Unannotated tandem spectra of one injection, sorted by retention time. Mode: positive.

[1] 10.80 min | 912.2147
912.216 999
239.094 279
299.063 193
357.062 180
355.067 169
361.024 156
359.030 154
240.093 136
225.042 128
429.086 127
431.085 102
432.089 98
430.082 96
241.092 91

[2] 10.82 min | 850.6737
850.674 999
226.944 16
158.970 13
848.636 10
645.520 8
848.699 7
104.117 6
782.577 6
175.943 5
832.600 5

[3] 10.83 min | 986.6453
850.670 999
851.681 663
852.686 230
850.488 112
226.952 108
853.705 92
158.969 53
849.664 46
852.505 46
852.580 44

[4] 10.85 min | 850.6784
850.676 999
848.663 12
484.326 10
158.968 9
688.627 6
686.567 6

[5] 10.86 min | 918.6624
850.674 999
851.676 597
852.686 140
915.210 123
853.691 54
914.219 43
226.957 43

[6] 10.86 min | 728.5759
660.592 999
661.588 493
662.606 375
685.433 81
663.611 77
184.077 56
686.434 53
663.570 44
685.393 43

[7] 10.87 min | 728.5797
660.586 999
661.589 428
662.603 203
685.437 68
661.483 59
663.599 53

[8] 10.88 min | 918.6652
850.678 999
851.672 402
852.675 161
915.190 60
914.221 52
853.683 48
226.951 42
850.483 42
851.515 40
916.182 40

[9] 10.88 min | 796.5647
660.589 999
661.594 513
662.602 272
663.614 101

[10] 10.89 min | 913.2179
911.215 999
913.214 859
850.683 351
241.100 181
239.100 179
357.063 150
356.080 131
299.053 128
911.079 99
355.074 98
361.025 96
431.064 96
240.094 88
300.065 83

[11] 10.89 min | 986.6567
850.673 999
851.674 666
852.686 147
851.531 75
158.964 59
226.954 57
853.675 55
852.583 52
352.895 45

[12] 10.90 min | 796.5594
660.586 999
661.587 481
662.602 242
662.545 90
663.607 87
660.456 46

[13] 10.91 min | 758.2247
299.060 999
359.026 767
239.095 546
167.058 505
225.041 350
300.062 260
360.029 230
415.026 194
429.088 183
301.061 181
503.110 149
355.069 138
361.023 128
344.977 122

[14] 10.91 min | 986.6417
850.675 999
851.681 673
852.670 230
853.684 64
851.544 59
850.510 49
852.498 45
872.656 42

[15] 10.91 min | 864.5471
226.955 999
158.966 898
660.587 520
661.595 194
660.546 191
661.563 160
663.592 86
662.572 73
226.866 62
662.530 56
158.891 52

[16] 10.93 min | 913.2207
911.218 999
913.214 952
850.679 377
225.044 200
359.023 193
239.089 190
355.062 166
358.066 145
167.059 142
241.093 136
301.053 128
360.033 126
911.076 107
431.090 101

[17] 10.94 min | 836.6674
226.953 999
101.079 272
430.897 264
184.077 238
834.629 215
172.991 207
171.987 175
185.085 175
765.164 173
657.607 166
689.137 165
834.688 146

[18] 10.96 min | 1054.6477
850.682 999
851.685 539
872.666 217
226.950 160
852.691 146
850.568 114
874.673 71
853.676 67
851.484 58
822.639 56
873.646 51
389.993 50
850.837 46
164.928 45

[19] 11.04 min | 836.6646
836.661 999
834.680 839
226.952 308
158.972 153
294.931 111
362.925 92
343.221 75
834.481 72
654.617 54
834.559 53
340.047 51
778.614 50
146.981 49
206.016 48

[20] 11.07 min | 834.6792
834.674 999
226.949 297
270.959 70
654.612 67
359.225 56
294.924 53
172.034 51
466.928 51
362.913 50
252.863 48
764.518 48
744.800 45

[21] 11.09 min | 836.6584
834.673 999
836.660 869
226.953 315
158.967 121
834.566 99
362.894 86
226.886 76
294.930 68
834.445 56
834.514 55
312.840 54
175.043 53
377.097 53
581.843 52

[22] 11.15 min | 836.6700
834.679 999
226.948 676
158.965 335
834.594 320
654.609 126
362.927 122
834.491 98
294.937 96
216.944 81

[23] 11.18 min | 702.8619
226.953 999
158.969 174
362.915 154
162.054 106
216.925 61
294.891 58
226.856 55

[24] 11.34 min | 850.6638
850.661 999
222.970 45
158.955 42
356.059 41
231.098 36
226.949 34
785.592 34

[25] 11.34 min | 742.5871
674.604 999
675.606 381
675.565 264
676.624 164
676.575 95
270.967 95
677.620 90
675.503 89
674.514 87
200.955 85
740.515 82
158.966 80
738.469 71
696.585 68

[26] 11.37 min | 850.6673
850.669 999
226.954 108
146.979 38
174.908 37
243.919 37
323.019 34
325.906 34

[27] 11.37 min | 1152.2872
1152.286 999
355.067 548
356.070 330
372.086 285
299.054 274
359.034 266
356.051 252
431.088 240
357.055 230
371.104 201
429.086 188
374.081 175
429.053 158
373.076 153

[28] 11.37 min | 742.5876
674.603 999
675.606 616
676.621 221
677.601 105
270.969 94
676.526 82
671.610 76
697.571 74
164.008 68
200.950 61
672.605 59
696.576 56
134.997 53
675.443 46

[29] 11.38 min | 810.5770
674.599 999
675.600 486
676.620 293
185.081 115
184.072 113
677.623 111
552.241 88
808.446 83
675.508 80
671.599 78
670.588 74
677.589 70
146.976 69
808.491 69

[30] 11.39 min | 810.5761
674.598 999
675.595 200
676.598 160
184.071 121
146.983 85
808.455 58
672.639 51
270.976 48
677.630 44
226.952 40

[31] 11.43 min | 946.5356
226.953 999
674.595 316
158.966 315
675.608 173
158.939 156
294.900 107
406.945 103
227.956 86
294.939 85
677.609 61
277.078 54

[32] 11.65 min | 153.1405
153.141 999
96.081 123
112.097 55
97.077 51

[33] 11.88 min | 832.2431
299.058 999
355.071 888
239.095 805
167.059 625
356.073 401
300.061 371
285.005 343
225.049 264
357.066 258
359.027 257
373.071 205
415.037 199
301.054 162
416.034 151

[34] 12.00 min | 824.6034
688.618 999
690.633 224
689.640 201
689.575 197
146.981 76
158.957 76
689.510 68
550.987 66
691.612 66
177.075 65
319.885 60
362.917 57
228.939 56
192.112 54

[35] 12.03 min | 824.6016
688.629 999
689.636 310
689.605 257
690.633 245
226.949 106
158.968 90
688.493 85
690.527 81
348.991 74
689.503 73
822.647 71
270.975 66
216.043 63
184.075 57

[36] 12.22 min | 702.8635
226.952 999
184.074 904
158.966 235
362.926 110
185.077 74
294.944 51
430.913 50

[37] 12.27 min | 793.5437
666.485 999
542.490 951
725.559 732
667.482 433
543.492 339
726.556 331
146.984 182
668.487 85
184.075 84
727.561 79
544.499 52
726.469 42

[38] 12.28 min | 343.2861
184.075 999
264.267 763
185.075 142
265.275 128
256.258 86
125.001 83
184.028 74
264.187 42

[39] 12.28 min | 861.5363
666.486 999
725.555 905
542.491 743
726.551 417
667.488 384
543.495 340
146.983 247
543.445 95
666.370 94
668.487 90
727.531 78
184.076 77
226.948 55
804.631 55

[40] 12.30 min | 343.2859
184.075 999
264.270 515
265.274 117
125.005 99
185.072 56

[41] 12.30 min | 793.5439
542.490 999
666.482 878
725.560 650
667.480 315
543.495 300
726.558 269
146.983 165
184.072 103
727.569 77
668.497 63
544.502 60
725.447 54
184.045 41

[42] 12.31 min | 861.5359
666.483 999
725.549 923
542.487 913
667.478 634
726.555 569
543.489 325
146.988 243
226.953 179
184.078 159
727.536 106
666.370 97
726.489 92
668.493 91
680.653 75

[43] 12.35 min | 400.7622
184.074 999
256.003 234
264.269 126
274.013 111
185.079 53
104.111 40

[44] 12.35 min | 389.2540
216.979 999
258.042 523
264.262 456
184.077 291
198.966 258
190.964 196
362.252 191
240.034 151
184.055 120
180.960 118
371.766 113
276.062 112
217.976 110
239.994 110

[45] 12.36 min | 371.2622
216.979 999
264.269 677
258.039 379
184.074 323
198.969 291
265.270 125
104.109 120
180.953 119
162.947 107
362.260 105
190.960 96
234.990 85
256.274 76
371.265 69

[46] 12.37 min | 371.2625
216.980 999
264.267 494
258.042 379
184.071 169
190.964 146
198.969 139
180.961 114
162.946 100
265.273 95
362.248 81
234.987 75
362.750 74
104.112 56
240.031 51

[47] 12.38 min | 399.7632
184.074 999
256.003 414
274.014 201
264.268 147
185.079 71
214.942 69
254.008 43
265.270 41

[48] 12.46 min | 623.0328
540.007 999
623.030 876
477.986 394
558.019 311
393.968 236
475.992 227
455.989 166
413.980 153
415.972 116
331.952 114
541.010 112
353.954 98
351.964 95
289.946 90

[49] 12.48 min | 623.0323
540.005 999
623.033 855
477.991 399
558.017 376
393.970 246
475.994 217
455.988 213
413.980 156
415.971 139
351.964 129
541.014 114
331.956 113
289.945 72
457.976 71

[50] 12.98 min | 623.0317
540.007 999
623.033 976
477.986 416
558.015 317
393.970 233
475.991 218
455.986 211
415.969 151
413.980 136
331.954 122
541.009 107
289.944 98
287.948 77
351.957 68

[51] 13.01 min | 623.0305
540.007 999
623.031 991
477.989 396
558.018 293
475.994 253
455.988 234
393.970 219
415.971 183
413.977 176
541.010 123
289.947 90
331.953 78
351.962 77
329.959 68

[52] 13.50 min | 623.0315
540.007 999
623.032 946
477.989 438
558.017 371
475.995 268
393.967 210
455.989 183
415.971 142
413.977 131
331.954 128
351.956 120
541.008 106
289.943 69
290.929 63

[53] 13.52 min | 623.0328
540.007 999
623.036 970
477.989 407
558.019 337
393.972 255
475.995 230
455.988 200
415.971 149
413.979 144
541.011 132
331.953 96
351.960 88
269.938 72
289.948 65

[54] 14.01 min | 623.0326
540.005 999
623.034 970
477.986 378
558.017 343
475.994 248
455.986 238
393.966 180
413.979 180
415.972 169
331.955 141
541.008 127
289.943 81
351.964 65
457.982 61

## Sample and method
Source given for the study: animalia
MS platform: maXis
Preparation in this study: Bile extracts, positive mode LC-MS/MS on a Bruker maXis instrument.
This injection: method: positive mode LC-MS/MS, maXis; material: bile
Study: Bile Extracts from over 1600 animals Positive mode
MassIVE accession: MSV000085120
